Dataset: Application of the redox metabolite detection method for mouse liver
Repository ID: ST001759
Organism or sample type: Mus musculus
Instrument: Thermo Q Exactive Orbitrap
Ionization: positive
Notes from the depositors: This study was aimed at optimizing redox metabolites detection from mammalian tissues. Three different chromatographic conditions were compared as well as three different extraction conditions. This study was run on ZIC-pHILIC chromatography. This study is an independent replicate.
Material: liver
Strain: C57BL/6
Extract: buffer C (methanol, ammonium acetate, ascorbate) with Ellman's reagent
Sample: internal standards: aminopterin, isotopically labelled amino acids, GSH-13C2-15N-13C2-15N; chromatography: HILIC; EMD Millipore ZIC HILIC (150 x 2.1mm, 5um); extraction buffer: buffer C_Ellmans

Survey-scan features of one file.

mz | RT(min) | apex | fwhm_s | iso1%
154.050 | 3.29 | 5.3e5 | 15 | -
250.093 | 3.39 | 1.6e7 | 16 | 11
74.096 | 3.39 | 9.8e6 | 22 | -
130.159 | 3.39 | 1.2e6 | 31 | -
136.062 | 3.39 | 5.5e5 | 16 | 8
474.009 | 3.47 | 3.1e6 | 12 | 20
445.978 | 3.49 | 8.6e6 | 21 | 16
466.907 | 3.49 | 1.1e6 | 13 | 17
450.933 | 3.51 | 1.6e6 | 13 | 16
188.066 | 3.59 | 4.0e5 | 15 | -
231.072 | 3.61 | 5.1e5 | 15 | 10
413.137 | 3.64 | 5.6e5 | 26 | -
185.092 | 3.66 | 1.9e6 | 16 | 9
377.145 | 3.76 | 4.1e5 | 22 | 19
232.154 | 3.88 | 1.4e7 | 19 | 12
130.159 | 3.91 | 1.1e6 | 15 | -
378.968 | 3.91 | 3.9e5 | 23 | 15
414.006 | 3.93 | 4.3e7 | 25 | 16
442.037 | 3.93 | 1.2e6 | 25 | 19
809.977 | 3.93 | 1.2e6 | 22 | 34
150.112 | 3.93 | 5.4e5 | 19 | -
172.097 | 4.08 | 5.2e5 | 21 | 9
276.180 | 4.13 | 7.3e5 | 21 | 14
418.961 | 4.17 | 6.0e6 | 45 | 17
268.104 | 4.20 | 1.5e7 | 19 | 11
814.933 | 4.20 | 2.0e6 | 47 | 33
434.935 | 4.20 | 1.5e6 | 50 | 16
217.118 | 4.25 | 7.1e5 | 21 | 9
347.101 | 4.25 | 6.2e5 | 25 | 14
220.118 | 4.32 | 4.7e6 | 21 | 10
74.096 | 4.35 | 6.3e6 | 19 | -
271.092 | 4.47 | 6.9e5 | 19 | 13
136.062 | 4.49 | 4.9e6 | 19 | 6
74.096 | 4.72 | 6.4e6 | 22 | -
218.138 | 4.74 | 1.6e7 | 19 | 11
114.066 | 4.77 | 3.1e6 | 18 | 4
416.110 | 4.77 | 1.9e6 | 24 | 19
74.096 | 4.79 | 6.2e6 | 9 | -
166.086 | 4.84 | 2.0e7 | 10 | 10
141.066 | 4.86 | 2.3e6 | 24 | 6
413.137 | 4.86 | 1.3e6 | 21 | 18
120.081 | 4.89 | 1.2e7 | 19 | 8
176.113 | 4.89 | 1.1e6 | 21 | -
129.105 | 4.89 | 5.5e5 | 19 | -
74.096 | 4.91 | 6.0e6 | 19 | -
413.123 | 4.94 | 3.8e5 | 27 | 15
158.118 | 4.99 | 1.0e7 | 21 | 9
276.180 | 5.11 | 1.5e6 | 21 | 13
427.074 | 5.11 | 1.0e6 | 25 | 18
414.006 | 5.14 | 9.2e5 | 6 | 15
148.060 | 5.16 | 3.9e5 | 51 | -
137.046 | 5.24 | 2.8e7 | 18 | 6
182.104 | 5.24 | 1.5e6 | 21 | 9
144.102 | 5.24 | 6.7e5 | 4 | -
138.043 | 5.24 | 4.2e5 | 19 | -
74.096 | 5.31 | 6.0e6 | 9 | -
132.102 | 5.34 | 2.1e6 | 6 | -
159.028 | 5.34 | 1.0e6 | 22 | 7
418.961 | 5.41 | 1.6e6 | 6 | -
414.006 | 5.41 | 1.3e6 | 6 | -
232.154 | 5.41 | 6.4e5 | 6 | -
434.935 | 5.41 | 5.8e5 | 7 | -
814.933 | 5.41 | 5.1e5 | 7 | -
74.096 | 5.44 | 5.3e6 | 10 | -
132.102 | 5.44 | 5.3e6 | 6 | -
145.105 | 5.46 | 1.4e6 | 9 | -
262.164 | 5.54 | 1.1e6 | 22 | 14
144.102 | 5.56 | 2.4e7 | 19 | 8
132.102 | 5.56 | 8.1e6 | 10 | -
86.096 | 5.64 | 2.3e6 | 21 | 6
133.105 | 5.64 | 5.2e5 | 21 | 7
74.096 | 5.66 | 5.8e6 | 34 | -
238.099 | 5.66 | 1.0e6 | 6 | 18
418.961 | 5.66 | 4.5e5 | 6 | -
224.083 | 5.66 | 4.3e5 | 8 | 12
130.159 | 5.69 | 1.3e6 | 103 | -
137.046 | 5.76 | 2.0e7 | 7 | -
204.115 | 5.84 | 1.0e6 | 18 | 17
162.076 | 5.86 | 1.9e6 | 21 | 7
130.159 | 5.86 | 1.3e6 | 37 | 12
202.119 | 5.86 | 4.6e5 | 19 | -
204.123 | 5.89 | 1.6e8 | 19 | 10
198.087 | 5.89 | 7.9e6 | 12 | 8
132.102 | 5.89 | 3.9e6 | 9 | -
219.097 | 5.89 | 1.9e6 | 10 | 8
432.086 | 5.89 | 1.7e6 | 10 | 14
410.104 | 5.89 | 1.6e6 | 12 | 17
362.217 | 5.89 | 7.4e5 | 13 | 22
455.162 | 5.89 | 7.0e5 | 10 | 15
85.028 | 5.89 | 6.0e5 | 18 | -
241.079 | 5.89 | 4.8e5 | 12 | -
145.049 | 5.89 | 4.2e5 | 16 | -
205.120 | 5.89 | 3.9e5 | 10 | -
114.091 | 5.94 | 9.1e5 | 236 | -
537.168 | 5.94 | 4.5e5 | 13 | 22
137.046 | 5.96 | 3.8e7 | 18 | 5
269.088 | 5.96 | 1.1e7 | 21 | 11
132.102 | 5.96 | 5.7e6 | 13 | -
307.043 | 5.96 | 2.1e6 | 30 | -
86.096 | 5.96 | 1.9e6 | 24 | -
141.066 | 5.96 | 1.6e6 | 12 | 8
559.150 | 5.96 | 1.6e6 | 16 | 24
314.145 | 5.96 | 1.1e6 | 22 | -
138.043 | 5.96 | 5.5e5 | 21 | -
204.136 | 5.96 | 4.4e5 | 21 | -
139.119 | 5.96 | 4.2e5 | 19 | -
291.069 | 5.99 | 5.7e6 | 25 | -
321.201 | 5.99 | 1.1e6 | 13 | 20
130.086 | 5.99 | 3.8e5 | 36 | -
118.092 | 6.04 | 1.7e6 | 18 | -
118.119 | 6.04 | 8.7e5 | 7 | -
118.078 | 6.04 | 4.5e5 | 19 | -
118.071 | 6.04 | 3.8e5 | 16 | -
292.073 | 6.06 | 6.6e5 | 25 | -
118.086 | 6.08 | 5.0e8 | 19 | 6
119.083 | 6.08 | 1.9e6 | 21 | 8
235.165 | 6.11 | 7.5e6 | 15 | 11
118.100 | 6.13 | 5.9e5 | 7 | -
150.058 | 6.16 | 4.6e6 | 16 | 5
118.083 | 6.16 | 3.0e6 | 6 | 5
118.053 | 6.16 | 8.8e5 | 13 | -
156.072 | 6.16 | 5.7e5 | 18 | -
133.032 | 6.18 | 1.0e6 | 16 | -
257.147 | 6.18 | 4.8e5 | 13 | -
189.087 | 6.21 | 8.7e6 | 18 | 8
188.071 | 6.21 | 4.0e6 | 19 | 13
205.097 | 6.21 | 3.4e6 | 19 | 14
211.069 | 6.21 | 2.4e6 | 15 | 8
172.060 | 6.21 | 1.6e6 | 16 | 9
129.066 | 6.23 | 3.8e5 | 15 | -
130.050 | 6.26 | 4.0e6 | 18 | 6
171.076 | 6.26 | 4.0e5 | 15 | -
248.149 | 6.28 | 1.2e7 | 19 | 12
234.145 | 6.28 | 5.4e5 | 16 | -
74.096 | 6.38 | 5.6e6 | 8 | -
157.061 | 6.38 | 1.9e6 | 6 | -
157.061 | 6.46 | 4.6e6 | 6 | -
139.058 | 6.48 | 1.1e6 | 23 | 3
204.123 | 6.51 | 1.5e7 | 6 | 10
238.099 | 6.51 | 5.0e6 | 6 | 13
221.110 | 6.51 | 1.4e6 | 6 | -
144.102 | 6.51 | 1.3e6 | 6 | -
218.138 | 6.51 | 8.0e5 | 6 | -
224.083 | 6.51 | 8.0e5 | 6 | 12
166.086 | 6.51 | 7.5e5 | 6 | -
232.154 | 6.51 | 7.3e5 | 11 | -
158.118 | 6.51 | 4.8e5 | 6 | -
120.081 | 6.51 | 4.8e5 | 6 | -
268.104 | 6.51 | 4.0e5 | 6 | -
239.139 | 6.51 | 3.8e5 | 132 | 13
218.113 | 6.53 | 3.8e5 | 18 | 12
138.055 | 6.56 | 1.4e7 | 23 | -
74.096 | 6.56 | 5.5e6 | 9 | -
157.061 | 6.56 | 5.5e6 | 12 | 6
74.096 | 6.68 | 5.7e6 | 9 | -
261.144 | 6.71 | 5.1e5 | 15 | 10
74.096 | 6.73 | 5.0e6 | 5 | -
104.071 | 6.81 | 4.4e6 | 9 | -
204.134 | 6.81 | 1.4e6 | 21 | 9
74.096 | 6.84 | 5.4e6 | 9 | -
104.071 | 6.91 | 6.1e6 | 11 | 4
130.159 | 6.91 | 1.1e6 | 51 | -
148.097 | 6.91 | 5.8e5 | 21 | 7
127.050 | 6.91 | 4.6e5 | 18 | 6
130.086 | 6.94 | 1.3e6 | 8 | -
302.159 | 6.96 | 5.5e5 | 17 | 16
304.102 | 6.96 | 4.4e5 | 18 | 13
72.081 | 6.99 | 9.6e5 | 9 | -
130.086 | 7.04 | 1.8e6 | 6 | 7
304.175 | 7.09 | 7.0e6 | 15 | 14
170.092 | 7.09 | 3.9e6 | 20 | 7
72.081 | 7.09 | 1.2e6 | 12 | 5
368.094 | 7.09 | 8.8e5 | 18 | 14
124.087 | 7.09 | 3.9e5 | 24 | 10
284.099 | 7.21 | 4.8e5 | 21 | 11
786.164 | 7.24 | 1.5e6 | 17 | 33
238.099 | 7.31 | 1.1e6 | 20 | 15
221.110 | 7.31 | 4.1e5 | 14 | -
240.109 | 7.34 | 8.8e5 | 23 | 8
166.072 | 7.34 | 7.5e5 | 26 | 6
171.113 | 7.34 | 4.5e5 | 174 | -
242.125 | 7.36 | 5.0e5 | 21 | 11
116.071 | 7.44 | 3.3e7 | 17 | 0
74.096 | 7.44 | 8.1e6 | 42 | -
117.074 | 7.44 | 2.1e6 | 17 | 2
122.084 | 7.44 | 1.8e6 | 17 | -
70.065 | 7.44 | 6.4e5 | 17 | -
133.061 | 7.46 | 1.1e6 | 17 | 4
115.050 | 7.46 | 8.5e5 | 18 | -
291.105 | 7.46 | 6.0e5 | 15 | 11
182.081 | 7.49 | 5.9e6 | 18 | 9
153.041 | 7.49 | 1.6e6 | 18 | 6
165.055 | 7.49 | 1.5e6 | 18 | 11
123.044 | 7.49 | 4.5e5 | 21 | 9
323.038 | 7.49 | 4.5e5 | 17 | 14
160.097 | 7.51 | 1.8e6 | 17 | 7
307.064 | 7.51 | 1.5e6 | 18 | 12
136.076 | 7.51 | 1.1e6 | 18 | 10
192.108 | 7.54 | 4.3e5 | 18 | -
334.186 | 7.56 | 1.7e6 | 14 | 16
285.083 | 7.56 | 1.6e6 | 18 | 11
130.159 | 7.56 | 1.4e6 | 63 | -
189.123 | 7.56 | 6.1e5 | 17 | 10
330.140 | 7.56 | 5.5e5 | 17 | 13
210.089 | 7.56 | 4.7e5 | 17 | -
236.014 | 7.56 | 4.1e5 | 24 | -
218.113 | 7.59 | 6.2e5 | 21 | 10
240.096 | 7.61 | 4.9e5 | 29 | 10
143.082 | 7.71 | 3.0e6 | 17 | 7
146.081 | 7.71 | 2.5e6 | 17 | 7
162.112 | 7.74 | 2.4e7 | 5 | -
161.092 | 7.76 | 1.0e6 | 15 | -
276.195 | 7.76 | 5.0e5 | 185 | 25
144.066 | 7.79 | 3.8e5 | 21 | 11
162.112 | 7.81 | 1.0e8 | 6 | -
332.145 | 7.81 | 5.7e5 | 14 | -
160.133 | 7.84 | 4.7e6 | 6 | -
290.159 | 7.89 | 7.5e6 | 15 | 14
418.156 | 7.89 | 1.0e6 | 27 | 17
162.120 | 7.89 | 1.0e6 | 18 | -
371.113 | 7.89 | 6.5e5 | 15 | 14
160.133 | 7.91 | 1.6e7 | 6 | -
146.118 | 7.91 | 5.3e6 | 7 | -
243.108 | 7.91 | 6.0e5 | 19 | 11
162.112 | 7.94 | 1.8e8 | 13 | 8
74.096 | 7.94 | 8.9e6 | 30 | -
114.091 | 7.94 | 7.7e5 | 10 | -
163.110 | 7.94 | 6.9e5 | 16 | -
307.095 | 7.94 | 4.2e5 | 13 | 11
190.107 | 7.94 | 4.1e5 | 78 | -
810.132 | 7.96 | 2.1e6 | 13 | 31
832.114 | 7.96 | 4.1e5 | 12 | 22
114.091 | 8.01 | 7.4e5 | 42 | -
160.133 | 8.04 | 2.2e7 | 10 | 9
385.128 | 8.04 | 1.5e7 | 16 | 16
146.118 | 8.04 | 7.3e6 | 10 | 7
407.110 | 8.04 | 7.6e5 | 18 | 17
198.089 | 8.04 | 6.3e5 | 15 | 9
136.062 | 8.04 | 4.2e5 | 16 | -
175.108 | 8.06 | 2.1e6 | 16 | 8
129.066 | 8.06 | 2.0e6 | 16 | 6
247.128 | 8.06 | 8.3e5 | 15 | 9
74.096 | 8.09 | 9.8e6 | 7 | -
319.005 | 8.09 | 2.4e6 | 18 | 12
247.057 | 8.14 | 1.8e6 | 17 | 6
269.039 | 8.14 | 5.5e5 | 15 | 6
302.086 | 8.14 | 4.1e5 | 14 | 13
334.185 | 8.16 | 6.5e5 | 14 | 15
74.096 | 8.19 | 9.8e6 | 20 | -
104.071 | 8.19 | 1.9e6 | 17 | 5
259.092 | 8.19 | 1.6e6 | 15 | 11
131.081 | 8.19 | 4.8e5 | 15 | -
192.050 | 8.21 | 4.0e5 | 26 | -
574.094 | 8.24 | 2.8e6 | 14 | 18
596.076 | 8.24 | 5.6e5 | 14 | 22
276.144 | 8.29 | 5.1e6 | 14 | 13
118.086 | 8.31 | 1.8e7 | 18 | 6
204.123 | 8.31 | 6.1e5 | 6 | -
100.076 | 8.34 | 1.1e6 | 20 | 7
87.044 | 8.34 | 4.5e5 | 18 | -
262.128 | 8.39 | 7.7e5 | 14 | 13
205.068 | 8.41 | 1.5e6 | 17 | 7
90.055 | 8.41 | 1.0e6 | 20 | 4
322.106 | 8.46 | 1.1e6 | 20 | 14
233.063 | 8.46 | 5.7e5 | 18 | 9
248.113 | 8.51 | 2.6e6 | 12 | 10
234.077 | 8.51 | 1.0e6 | 15 | 8
400.132 | 8.51 | 7.0e5 | 12 | 19
232.042 | 8.51 | 4.7e5 | 21 | -
241.129 | 8.54 | 9.0e5 | 10 | 10
307.026 | 8.54 | 5.3e5 | 16 | 7
134.081 | 8.54 | 4.4e5 | 13 | -
263.073 | 8.54 | 3.8e5 | 16 | 11
156.077 | 8.56 | 1.1e7 | 4 | -
174.087 | 8.56 | 5.1e5 | 16 | 8
203.053 | 8.59 | 1.2e7 | 16 | 7
244.079 | 8.59 | 1.2e6 | 15 | 9
141.999 | 8.59 | 6.6e5 | 21 | -
383.115 | 8.59 | 4.2e5 | 15 | 15
212.095 | 8.61 | 2.2e6 | 148 | -
391.101 | 8.61 | 1.8e6 | 22 | 15
204.044 | 8.61 | 1.0e6 | 36 | 8
191.103 | 8.61 | 5.8e5 | 12 | 7
390.105 | 8.61 | 4.9e5 | 24 | -
332.095 | 8.61 | 4.7e5 | 12 | -
156.077 | 8.64 | 6.6e7 | 6 | -
74.096 | 8.64 | 8.6e6 | 31 | -
219.047 | 8.64 | 5.6e6 | 13 | 7
120.065 | 8.64 | 5.3e6 | 9 | 4
441.163 | 8.66 | 1.0e7 | 15 | 19
355.068 | 8.66 | 2.8e6 | 21 | 11
102.055 | 8.66 | 7.3e5 | 16 | -
132.077 | 8.71 | 3.8e6 | 4 | -
371.042 | 8.71 | 4.2e5 | 21 | -
213.098 | 8.74 | 5.1e5 | 22 | -
132.066 | 8.76 | 2.3e6 | 6 | -
312.116 | 8.76 | 1.4e6 | 13 | 15
157.074 | 8.76 | 1.2e6 | 18 | 8
90.055 | 8.76 | 1.2e6 | 4 | -
290.134 | 8.79 | 2.1e7 | 16 | 12
165.088 | 8.79 | 2.1e6 | 16 | -
126.022 | 8.79 | 7.6e5 | 4 | -
156.077 | 8.81 | 1.3e8 | 15 | 7
110.071 | 8.81 | 8.1e6 | 15 | 8
666.131 | 8.81 | 2.8e6 | 13 | 25
180.087 | 8.81 | 7.1e5 | 38 | 10
386.146 | 8.81 | 6.2e5 | 24 | -
367.065 | 8.81 | 4.1e5 | 12 | 17
688.113 | 8.81 | 3.9e5 | 15 | -
90.055 | 8.84 | 7.7e6 | 6 | -
306.154 | 8.84 | 2.6e6 | 13 | 15
210.089 | 8.84 | 8.3e5 | 15 | -
276.191 | 8.84 | 4.2e5 | 12 | -
401.214 | 8.84 | 4.0e5 | 22 | -
344.146 | 8.86 | 1.2e6 | 13 | 18
252.077 | 8.86 | 4.4e5 | 12 | -
387.070 | 8.86 | 4.4e5 | 10 | -
335.091 | 8.89 | 6.4e5 | 71 | -
335.082 | 8.93 | 1.9e6 | 73 | 22
248.095 | 8.93 | 5.6e5 | 15 | -
132.077 | 8.96 | 8.0e7 | 16 | 4
90.055 | 8.96 | 1.3e7 | 13 | 3
136.061 | 8.96 | 2.5e6 | 6 | -
128.018 | 8.96 | 2.3e6 | 6 | -
280.092 | 8.96 | 7.9e5 | 16 | -
773.076 | 8.96 | 7.8e5 | 25 | -
426.047 | 8.96 | 7.4e5 | 16 | -
133.074 | 8.96 | 7.3e5 | 16 | -
350.180 | 8.96 | 6.3e5 | 15 | 25
124.999 | 8.96 | 6.0e5 | 7 | -
446.159 | 8.96 | 4.3e5 | 12 | -
259.107 | 8.98 | 7.7e5 | 15 | -
114.066 | 8.98 | 5.3e5 | 16 | -
215.070 | 8.98 | 4.8e5 | 13 | -
258.110 | 9.01 | 2.4e8 | 15 | 9
230.095 | 9.01 | 3.7e7 | 16 | 9
74.096 | 9.01 | 8.1e6 | 9 | -
132.082 | 9.01 | 5.2e5 | 16 | -
198.097 | 9.01 | 4.8e5 | 38 | -
348.070 | 9.03 | 1.7e8 | 15 | 11
186.106 | 9.03 | 2.8e6 | 16 | -
129.066 | 9.03 | 2.2e6 | 19 | -
233.113 | 9.03 | 1.4e6 | 13 | -
104.107 | 9.03 | 1.3e6 | 13 | 9
177.039 | 9.03 | 6.6e5 | 21 | -
97.028 | 9.03 | 5.9e5 | 15 | -
184.073 | 9.03 | 5.8e5 | 16 | -
848.127 | 9.03 | 5.0e5 | 12 | 23
559.157 | 9.03 | 4.1e5 | 12 | -
136.061 | 9.06 | 3.8e6 | 15 | 7
258.098 | 9.06 | 1.0e6 | 18 | -
695.132 | 9.06 | 7.8e5 | 10 | 34
723.113 | 9.06 | 7.6e5 | 13 | 14
370.051 | 9.06 | 5.0e5 | 21 | -
598.099 | 9.08 | 6.7e5 | 15 | 16
398.033 | 9.08 | 5.2e5 | 26 | -
128.018 | 9.11 | 4.8e6 | 9 | 2
170.058 | 9.11 | 1.8e6 | 13 | -
101.071 | 9.11 | 1.0e6 | 6 | -
126.018 | 9.13 | 7.2e5 | 18 | -
523.048 | 9.13 | 4.9e5 | 28 | -
251.036 | 9.15 | 7.9e6 | 16 | 5
501.066 | 9.15 | 2.3e6 | 15 | 10
626.080 | 9.15 | 1.5e6 | 16 | 16
376.051 | 9.15 | 1.2e6 | 15 | -
108.011 | 9.15 | 1.1e6 | 15 | -
114.091 | 9.15 | 9.9e5 | 44 | 9
127.021 | 9.15 | 9.0e5 | 19 | -
143.048 | 9.15 | 7.1e5 | 19 | -
751.094 | 9.15 | 6.4e5 | 16 | 27
130.044 | 9.15 | 6.2e5 | 13 | -
126.022 | 9.18 | 1.2e8 | 19 | 2
101.071 | 9.18 | 1.4e6 | 12 | 8
148.073 | 9.18 | 1.0e6 | 18 | -
147.070 | 9.18 | 9.4e5 | 10 | -
171.076 | 9.18 | 9.0e5 | 19 | 9
167.048 | 9.18 | 7.3e5 | 19 | -
127.019 | 9.18 | 5.0e5 | 16 | -
102.128 | 9.18 | 4.2e5 | 152 | -
229.118 | 9.18 | 3.9e5 | 12 | -
74.096 | 9.20 | 1.0e7 | 13 | -
345.077 | 9.20 | 4.1e5 | 13 | -
102.055 | 9.20 | 4.0e5 | 18 | -
147.076 | 9.23 | 1.4e8 | 18 | 6
130.050 | 9.23 | 1.1e8 | 18 | 5
84.044 | 9.23 | 5.1e6 | 15 | 5
118.086 | 9.23 | 3.0e6 | 6 | 6
342.139 | 9.23 | 2.0e6 | 6 | -
162.112 | 9.23 | 1.7e6 | 6 | -
148.004 | 9.23 | 8.0e5 | 31 | -
204.123 | 9.23 | 6.8e5 | 6 | -
110.027 | 9.23 | 4.0e5 | 18 | -
332.561 | 9.25 | 3.7e6 | 15 | 27
542.068 | 9.25 | 9.2e5 | 13 | 21
133.061 | 9.25 | 6.4e5 | 9 | -
73.790 | 9.25 | 6.4e5 | 7 | -
789.130 | 9.25 | 3.8e5 | 15 | 31
664.116 | 9.28 | 2.0e7 | 15 | 25
146.092 | 9.28 | 1.6e7 | 18 | 5
74.096 | 9.28 | 1.0e7 | 7 | -
